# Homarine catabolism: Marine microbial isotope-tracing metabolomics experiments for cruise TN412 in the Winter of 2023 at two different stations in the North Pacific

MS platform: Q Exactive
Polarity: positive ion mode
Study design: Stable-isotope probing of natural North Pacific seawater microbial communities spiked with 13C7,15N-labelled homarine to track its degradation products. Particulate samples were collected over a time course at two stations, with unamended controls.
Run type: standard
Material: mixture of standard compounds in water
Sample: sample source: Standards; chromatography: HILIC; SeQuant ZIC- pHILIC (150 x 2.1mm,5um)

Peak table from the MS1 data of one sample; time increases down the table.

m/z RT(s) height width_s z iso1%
470.235 615 8.0e4 10 - -
136.087 615 7.9e4 5 - -
84.045 615 7.6e4 22 - -
808.139 615 7.3e4 14 1 48
100.051 615 4.6e4 4 - -
94.547 615 4.0e4 4 - -
98.060 615 2.9e4 6 - -
458.116 615 2.1e5 22 - -
407.166 615 1.2e5 15 - -
479.095 615 7.2e4 20 - -
313.000 615 4.1e4 10 - -
241.004 615 4.0e4 10 - -
101.108 615 3.6e4 7 - -
279.159 615 3.2e4 6 - -
127.073 617 6.5e4 76 - -
90.056 617 2.8e4 7 - -
75.100 617 3.5e4 5 - -
178.123 618 6.2e4 65 - -
284.295 618 5.2e4 37 - -
139.050 618 3.9e4 8 - -
112.421 618 3.9e4 12 - -
479.079 619 4.4e4 7 - -
93.041 620 4.4e4 17 - -
110.072 621 1.9e5 5 - -
137.082 621 1.6e5 7 - -
140.082 621 1.5e5 7 - -
180.045 621 1.0e5 7 - -
138.066 621 7.1e4 15 - -
152.082 621 7.0e4 10 - -
195.088 621 6.7e4 17 - -
99.067 621 6.7e4 14 - -
127.087 621 6.3e4 14 - -
167.093 621 6.0e4 4 - -
154.990 621 5.6e4 10 - -
116.107 621 5.4e4 8 - -
443.082 621 5.2e4 8 - -
91.051 621 3.5e4 5 - -
159.076 622 1.5e5 11 - -
85.077 622 9.1e4 6 - -
95.024 622 9.0e4 144 - -
73.029 622 6.8e4 11 - -
141.066 622 5.9e4 9 - -
274.057 622 5.9e4 13 - -
150.077 622 5.6e4 13 - -
62.019 622 4.8e4 13 - -
227.164 622 3.8e4 11 - -
97.089 622 2.9e4 11 - -
60.064 623 1.3e5 29 - -
134.641 623 8.4e4 8 - -
103.087 623 7.3e4 37 - -
274.274 623 5.8e4 23 - -
61.011 623 4.9e4 11 - -
140.004 623 4.9e4 7 - -
157.097 623 4.7e4 21 - -
120.024 623 4.4e4 7 - -
223.064 624 2.4e5 11 - -
106.087 624 1.0e5 35 - -
135.456 624 7.5e4 6 - -
114.055 624 7.5e4 10 - -
105.070 624 7.3e4 13 - -
139.050 624 5.4e4 5 - -
313.176 624 5.0e4 26 - -
353.936 624 4.3e4 18 - -
701.258 625 6.6e4 11 - -
240.142 625 5.9e4 41 - -
215.088 625 5.2e4 15 - -
234.185 625 4.4e4 12 - -
141.000 626 2.0e5 10 - -
97.029 626 8.4e4 11 - -
127.039 626 5.8e4 10 - -
181.008 627 5.2e4 5 - -
368.098 627 5.0e4 19 - -
101.108 627 4.9e4 8 - -
200.041 627 4.4e4 7 - -
299.071 627 4.4e4 9 - -
324.077 627 4.3e4 11 - -
134.081 627 3.5e4 9 - -
358.171 627 1.9e5 12 1 19
531.190 627 8.6e4 13 - -
318.103 627 7.8e4 13 - -
165.051 627 6.5e4 8 - -
299.059 627 6.4e4 14 - -
400.244 627 5.1e4 28 - -
100.051 627 4.7e4 6 - -
75.045 627 4.1e4 14 - -
72.045 627 3.4e4 6 - -
102.128 627 3.2e4 5 - -
91.051 627 3.1e4 11 - -
355.067 627 3.1e4 6 - -
489.181 628 1.0e5 16 - -
145.050 628 5.6e4 11 - -
122.097 628 4.3e4 7 - -
282.030 628 3.8e4 9 - -
185.077 628 2.8e4 10 - -
85.029 629 1.3e5 13 - -
241.004 629 3.6e4 8 - -
102.022 629 3.5e4 19 - -
112.175 629 3.3e4 6 - -
217.107 629 3.3e4 11 - -
114.128 629 3.1e4 16 - -
137.984 629 2.8e4 6 - -
116.002 630 5.1e4 24 - -
150.078 630 4.3e4 9 - -
223.097 630 4.2e4 20 - -
101.026 630 3.9e4 17 - -
111.092 630 3.7e4 7 - -
111.067 630 3.7e4 10 - -
96.056 630 3.3e4 7 - -
109.029 630 3.1e4 9 - -
195.122 630 2.9e4 12 - -
316.161 631 1.3e5 12 - -
257.153 631 4.2e4 10 - -
399.109 631 4.0e4 16 - -
97.089 631 3.7e4 7 - -
251.985 632 5.7e4 28 - -
193.134 632 5.2e4 10 - -
199.181 632 3.5e4 7 - -
158.015 633 3.3e4 13 - -
228.232 633 3.0e4 11 - -
168.044 633 2.8e4 8 - -
291.068 633 2.8e4 7 - -
142.054 634 3.4e4 13 - -
463.132 634 2.6e4 6 - -
269.011 635 3.0e4 6 - -
237.987 635 2.8e4 4 - -
160.097 635 2.6e4 8 - -
279.159 636 3.8e4 12 - -
91.042 636 2.5e4 9 - -
274.057 637 4.4e4 13 - -
186.944 637 2.7e4 8 - -
136.062 638 5.5e4 64 - -
187.144 638 4.6e4 13 - -
239.021 638 3.7e4 10 - -
215.088 638 4.3e4 16 - -
70.066 639 1.1e5 14 - -
281.110 639 6.0e4 13 - -
124.037 639 4.6e4 19 - -
112.421 639 3.7e4 22 - -
170.092 640 1.7e5 14 - -
242.126 640 1.5e5 11 - -
491.110 640 1.3e5 8 - -
60.058 640 7.5e4 16 - -
131.034 640 5.0e4 8 - -
161.541 640 4.4e4 8 - -
99.057 640 3.7e4 5 - -
163.073 641 2.3e5 7 - -
250.051 641 1.9e5 10 - -
658.246 641 1.4e5 8 1 32
154.042 641 1.2e5 10 - -
225.072 641 1.0e5 7 - -
445.165 641 8.8e4 10 - -
412.057 641 7.9e4 8 - -
303.092 641 6.9e4 11 - -
162.613 641 5.9e4 8 - -
150.561 641 4.5e4 8 - -
212.587 641 3.8e4 5 - -
151.525 641 3.7e4 6 - -
304.125 642 1.5e5 13 - -
184.058 642 1.1e5 7 - -
247.054 642 7.1e4 8 - -
185.092 642 6.9e4 6 - -
197.140 642 6.5e4 7 - -
243.083 642 5.8e4 5 - -
373.164 642 4.9e4 7 - -
150.078 642 4.8e4 34 - -
336.326 642 4.6e4 20 - -
112.062 642 3.8e4 18 - -
109.076 643 9.9e4 8 - -
112.051 643 6.9e4 18 - -
274.274 643 6.5e4 14 - -
270.148 643 5.4e4 50 - -
285.119 643 4.7e4 12 - -
140.082 644 1.8e5 4 - -
99.056 644 1.7e5 81 - -
102.067 644 1.6e5 7 - -
60.045 644 1.4e5 139 - -
117.066 644 1.1e5 5 - -
85.077 644 1.1e5 7 - -
89.071 644 1.0e5 13 - -
128.082 644 8.8e4 8 - -
459.076 644 8.3e4 10 - -
94.546 644 7.4e4 8 - -
114.066 644 6.9e4 9 - -
100.051 644 6.9e4 6 - -
225.021 644 6.7e4 20 - -
91.030 644 6.6e4 34 - -
99.067 644 5.4e4 9 - -
115.087 644 4.8e4 14 - -
126.103 644 4.5e4 10 - -
142.086 644 4.4e4 87 - -
168.113 644 4.3e4 8 - -
82.066 644 3.7e4 14 - -
195.088 644 3.7e4 16 - -
111.805 644 3.6e4 30 - -
88.051 644 3.6e4 28 - -
78.014 644 2.9e4 6 - -
137.082 645 1.6e5 7 - -
122.071 645 1.1e5 9 - -
102.034 645 8.9e4 9 - -
136.087 645 7.7e4 6 - -
